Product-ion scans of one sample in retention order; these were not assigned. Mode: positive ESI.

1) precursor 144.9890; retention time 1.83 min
"m/z","Intensity"
"86.0055","37"
"88.9185","15"
"95.0047","36"
"104.0141","21"
"109.9856","17"
"114.9848","45"
"115.9764","17"
"116.9138","19"
"116.9820","18"
"117.9753","25"
"118.0664","17"
"123.9943","76"
"130.0487","16"
"134.9193","100"

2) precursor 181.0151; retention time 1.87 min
"m/z","Intensity"
"79.0211","19"
"84.0825","10"
"84.9620","14"
"86.9757","7"
"89.9397","8"
"90.0024","12"
"95.0100","7"
"95.0518","32"
"99.0036","7"
"102.0038","7"
"105.0343","100"
"107.9540","7"
"120.9976","7"
"150.9491","9"

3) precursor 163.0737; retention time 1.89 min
"m/z","Intensity"
"79.0216","88"
"84.0466","7"
"84.9594","100"
"85.0594","86"
"86.0576","9"
"102.9680","8"
"115.9810","12"
"120.0718","10"
"123.9918","26"
"126.9885","15"
"144.0644","9"
"146.0582","4"

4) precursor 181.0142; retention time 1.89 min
"m/z","Intensity"
"77.0395","17"
"79.0209","27"
"84.9606","25"
"91.0574","20"
"95.0481","46"
"96.0540","14"
"101.0031","18"
"102.9709","20"
"105.0363","84"
"105.0444","100"
"106.0399","17"
"107.0485","17"
"108.0681","20"
"125.0103","15"

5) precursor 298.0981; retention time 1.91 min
"m/z","Intensity"
"83.0811","9"
"90.9488","9"
"102.9725","9"
"110.0722","9"
"133.0904","9"
"134.9582","24"
"136.0620","100"
"136.9216","12"
"146.9552","9"
"150.9541","18"
"150.9732","11"
"152.9680","10"
"158.9401","11"
"175.9119","10"

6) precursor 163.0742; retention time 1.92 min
"m/z","Intensity"
"79.0212","100"
"81.0197","6"
"84.0468","8"
"84.9588","62"
"85.0595","70"
"89.0412","10"
"118.9415","7"
"152.9889","8"

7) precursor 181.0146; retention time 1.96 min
"m/z","Intensity"
"77.0416","14"
"79.0226","25"
"84.9564","46"
"89.0218","13"
"95.0496","35"
"100.9988","15"
"102.9994","19"
"104.0655","10"
"105.0413","100"
"106.0366","24"
"118.9452","12"
"136.9527","11"
"159.0124","12"
"164.9452","11"

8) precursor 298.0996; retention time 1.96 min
"m/z","Intensity"
"79.0229","19"
"80.0250","13"
"84.0801","25"
"100.9417","18"
"117.0385","15"
"134.9540","27"
"136.0613","100"
"138.9525","15"
"150.9509","58"
"152.9899","21"
"162.9787","16"
"168.9615","27"
"243.0996","15"
"266.0302","13"

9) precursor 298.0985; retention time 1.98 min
"m/z","Intensity"
"84.9586","19"
"123.1177","30"
"134.9572","39"
"134.9774","43"
"136.0618","100"
"144.9930","15"
"147.1185","21"
"149.0217","15"
"150.9531","27"
"159.0056","20"
"161.9583","15"
"168.9613","31"
"175.1196","15"
"224.0921","27"

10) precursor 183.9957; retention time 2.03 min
"m/z","Intensity"
"79.0221","29"
"88.9679","18"
"90.9478","37"
"91.9585","17"
"97.9686","26"
"113.9643","16"
"123.9919","82"
"134.9213","100"
"136.9504","17"
"144.9912","25"
"149.9450","19"
"152.9301","24"
"153.9319","21"
"168.9602","23"

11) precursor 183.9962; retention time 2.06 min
"m/z","Intensity"
"78.0117","19"
"79.0204","38"
"80.0504","18"
"90.9467","37"
"105.9153","18"
"105.9822","30"
"113.9616","15"
"114.9850","19"
"123.9920","78"
"132.9250","37"
"134.9203","100"
"149.9444","21"
"152.9323","53"
"167.9566","16"

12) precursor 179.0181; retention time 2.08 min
"m/z","Intensity"
"77.0375","5"
"79.0214","11"
"91.0579","5"
"91.9653","5"
"95.0108","8"
"95.0484","5"
"96.0086","16"
"97.0043","21"
"101.0034","100"
"101.9271","5"
"105.0409","22"
"118.9272","5"
"119.1011","6"
"134.9489","7"

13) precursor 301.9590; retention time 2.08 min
"m/z","Intensity"
"84.0799","40"
"84.9605","29"
"89.9653","22"
"118.9279","21"
"120.0806","27"
"120.9393","75"
"123.0556","34"
"134.9538","41"
"136.0572","33"
"137.0102","34"
"150.9511","100"
"152.9659","23"
"155.0185","22"
"168.9599","36"

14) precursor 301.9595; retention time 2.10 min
"m/z","Intensity"
"118.9265","38"
"120.9395","57"
"123.0530","34"
"132.9620","41"
"134.9583","58"
"135.9286","43"
"136.9337","50"
"150.9502","100"
"152.9674","99"
"168.9606","36"
"180.9858","27"
"196.9505","35"
"223.9440","81"
"224.9504","31"

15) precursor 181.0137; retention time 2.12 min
"m/z","Intensity"
"80.9906","12"
"84.9595","13"
"86.0055","16"
"89.9422","9"
"95.0489","17"
"96.0438","11"
"105.0375","100"
"106.0397","22"
"107.9479","9"
"108.9567","13"
"113.9617","10"
"123.9893","14"
"136.9524","10"
"153.0119","10"

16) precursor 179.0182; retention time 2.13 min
"m/z","Intensity"
"77.0411","11"
"79.0198","21"
"88.0006","12"
"90.9477","17"
"91.0562","19"
"95.0108","10"
"97.0063","36"
"101.0029","100"
"105.0367","27"
"105.0431","34"
"116.0033","15"
"117.0040","11"
"134.9569","17"
"159.0061","10"

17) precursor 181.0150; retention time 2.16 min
"m/z","Intensity"
"74.9519","14"
"77.0385","17"
"84.9611","53"
"101.0033","19"
"102.0006","12"
"102.9681","18"
"103.0540","11"
"105.0345","100"
"120.0825","14"
"134.9137","13"
"137.0468","14"
"139.0572","12"
"154.9512","16"
"163.0587","11"

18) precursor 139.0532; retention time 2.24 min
"m/z","Intensity"
"79.0211","100"
"86.0016","8"
"87.0077","3"
"93.0462","11"
"95.0078","12"
"95.0506","3"
"96.0022","2"
"105.0113","4"
"105.0476","3"
"116.9697","4"
"118.9992","4"
"121.0396","25"
"125.0125","4"
"139.0504","9"

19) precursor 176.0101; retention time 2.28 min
"m/z","Intensity"
"76.9974","11"
"77.9894","3"
"81.9980","3"
"86.0045","48"
"91.0555","12"
"95.0088","100"
"96.0081","8"
"104.0149","17"
"107.0022","7"
"116.0052","23"
"118.0001","5"
"118.9934","3"
"125.0125","17"
"159.0583","3"

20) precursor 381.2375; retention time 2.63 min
"m/z","Intensity"
"81.0692","5"
"91.0558","2"
"93.0709","2"
"119.0855","4"
"137.0479","2"
"154.1218","4"
"194.1150","9"
"195.1207","3"
"210.1101","6"
"306.2088","3"
"349.2101","100"
"350.2119","12"
"351.2139","3"
"381.2346","31"

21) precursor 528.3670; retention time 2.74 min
"m/z","Intensity"
"81.0690","5"
"95.0852","7"
"97.1018","5"
"109.1011","7"
"137.0939","7"
"140.1065","11"
"154.1226","100"
"155.1255","6"
"157.1355","7"
"168.1381","16"
"171.1495","34"
"182.1539","6"
"323.2322","6"
"341.2428","15"

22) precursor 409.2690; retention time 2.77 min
"m/z","Intensity"
"81.0680","2"
"83.0873","3"
"93.0703","4"
"109.1036","2"
"123.1160","2"
"154.1238","6"
"157.1018","2"
"167.1452","2"
"207.1506","2"
"212.1652","5"
"224.1225","2"
"377.2409","100"
"378.2448","17"
"409.2664","54"

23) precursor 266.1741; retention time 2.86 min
"m/z","Intensity"
"79.0552","23"
"80.0513","10"
"86.0970","8"
"119.0670","12"
"122.0927","11"
"134.1072","9"
"135.0519","10"
"149.0618","8"
"159.1205","10"
"170.1212","9"
"188.1266","9"
"203.0881","10"
"222.2360","15"
"266.1773","100"

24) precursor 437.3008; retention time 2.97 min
"m/z","Intensity"
"86.0953","3"
"91.0526","2"
"93.0689","3"
"95.0861","3"
"105.0693","2"
"154.1214","4"
"168.1423","5"
"171.1507","2"
"193.1314","4"
"224.1299","2"
"405.2723","100"
"406.2766","24"
"407.2785","2"
"437.2986","57"

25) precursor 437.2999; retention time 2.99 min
"m/z","Intensity"
"79.0529","2"
"81.0712","3"
"86.0977","2"
"95.0854","2"
"105.0700","2"
"136.0834","2"
"154.1234","7"
"235.1764","3"
"240.2015","2"
"292.1952","2"
"405.2723","100"
"406.2712","19"
"407.2832","3"
"437.2998","49"

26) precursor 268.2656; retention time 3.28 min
"m/z","Intensity"
"79.0217","59"
"79.0535","100"
"81.0686","56"
"83.0860","92"
"84.0816","30"
"91.0541","44"
"93.0693","41"
"95.0508","44"
"95.0841","63"
"97.1013","26"
"105.0341","27"
"121.0983","55"
"135.1181","30"
"250.2554","38"

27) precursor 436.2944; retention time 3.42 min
"m/z","Intensity"
"125.0704","8"
"126.0558","3"
"191.1191","4"
"208.1434","8"
"209.1292","19"
"218.1307","6"
"275.1754","8"
"292.2011","23"
"293.1873","8"
"302.1851","15"
"358.2488","4"
"376.2589","100"
"377.2635","21"
"394.2697","4"

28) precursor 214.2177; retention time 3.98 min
"m/z","Intensity"
"79.0206","8"
"80.0578","8"
"81.0702","10"
"88.0746","15"
"109.1027","10"
"125.0030","9"
"125.9904","6"
"143.0778","10"
"155.9987","5"
"214.2175","100"

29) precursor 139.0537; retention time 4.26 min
"m/z","Intensity"
"79.0233","100"
"80.0623","8"
"93.0433","17"
"115.9640","20"
"116.9718","9"
"121.0412","18"
"139.0502","9"

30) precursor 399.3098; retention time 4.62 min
"m/z","Intensity"
"81.0345","14"
"81.0704","13"
"85.0286","9"
"93.0664","10"
"123.0543","13"
"131.0030","9"
"155.0532","11"
"170.1153","11"
"193.0563","16"
"236.0950","10"
"260.9425","14"
"293.0442","11"
"351.8361","10"
"399.3116","100"

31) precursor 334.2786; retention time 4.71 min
"m/z","Intensity"
"79.0211","100"
"82.0643","4"
"88.0779","15"
"91.0555","9"
"95.0854","4"
"109.0984","5"
"138.0544","4"
"139.0760","4"
"147.1141","4"
"159.8768","5"
"161.0152","4"
"184.0033","4"
"256.2629","54"
"305.2230","5"

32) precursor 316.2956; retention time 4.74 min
"m/z","Intensity"
"93.0721","10"
"102.0936","7"
"106.9629","6"
"116.9878","6"
"124.9968","8"
"126.1368","6"
"151.0074","6"
"153.9669","9"
"181.0914","10"
"187.1124","7"
"256.2639","100"
"257.2719","17"
"276.0172","6"
"305.0134","8"

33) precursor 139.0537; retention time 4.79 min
"m/z","Intensity"
"79.0210","100"
"93.0451","17"
"94.0672","9"
"115.9647","14"
"116.9723","7"
"120.9671","9"
"127.9671","5"

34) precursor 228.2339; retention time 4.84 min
"m/z","Intensity"
"83.0840","9"
"88.0770","12"
"89.9398","11"
"92.9493","11"
"110.9559","10"
"127.9776","11"
"129.9915","10"
"133.9723","11"
"139.1288","9"
"147.0084","13"
"148.0851","10"
"150.9916","16"
"158.1535","10"
"228.2301","100"

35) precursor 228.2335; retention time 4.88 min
"m/z","Intensity"
"79.0208","30"
"92.9437","11"
"97.1059","11"
"102.9701","11"
"115.9641","10"
"116.9711","36"
"118.9433","8"
"118.9673","18"
"131.9947","9"
"137.9281","8"
"139.9238","8"
"145.9523","14"
"157.9840","8"
"228.2308","100"

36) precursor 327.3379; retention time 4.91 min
"m/z","Intensity"
"81.0703","100"
"91.0437","71"
"95.0166","55"
"107.0499","69"
"110.1016","55"
"116.9973","49"
"139.9989","64"
"187.2221","47"
"196.1658","58"
"210.8832","60"
"215.8872","98"
"217.9070","51"
"223.1533","47"
"231.9135","60"

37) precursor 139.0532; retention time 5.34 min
"m/z","Intensity"
"79.0219","100"
"81.0183","11"
"84.0788","20"
"93.0443","50"
"115.9639","29"
"116.9704","13"
"121.0412","11"

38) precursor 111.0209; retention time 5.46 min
"m/z","Intensity"
"88.0046","93"
"97.0094","100"
"97.0301","27"
"98.0073","98"
"98.0574","11"
"106.0178","63"

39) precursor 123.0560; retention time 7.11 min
"m/z","Intensity"
"78.0348","12"
"80.0497","89"
"83.0606","3"
"84.0655","2"
"90.9388","3"
"96.0446","10"
"105.8942","3"
"106.0150","2"
"106.0320","4"
"123.0575","100"

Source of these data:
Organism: Mus musculus
Mass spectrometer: maXis
Study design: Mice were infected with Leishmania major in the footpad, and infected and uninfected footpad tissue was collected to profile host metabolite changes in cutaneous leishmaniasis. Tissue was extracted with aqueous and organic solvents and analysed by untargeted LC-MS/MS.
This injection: material: footpad tissue
Study: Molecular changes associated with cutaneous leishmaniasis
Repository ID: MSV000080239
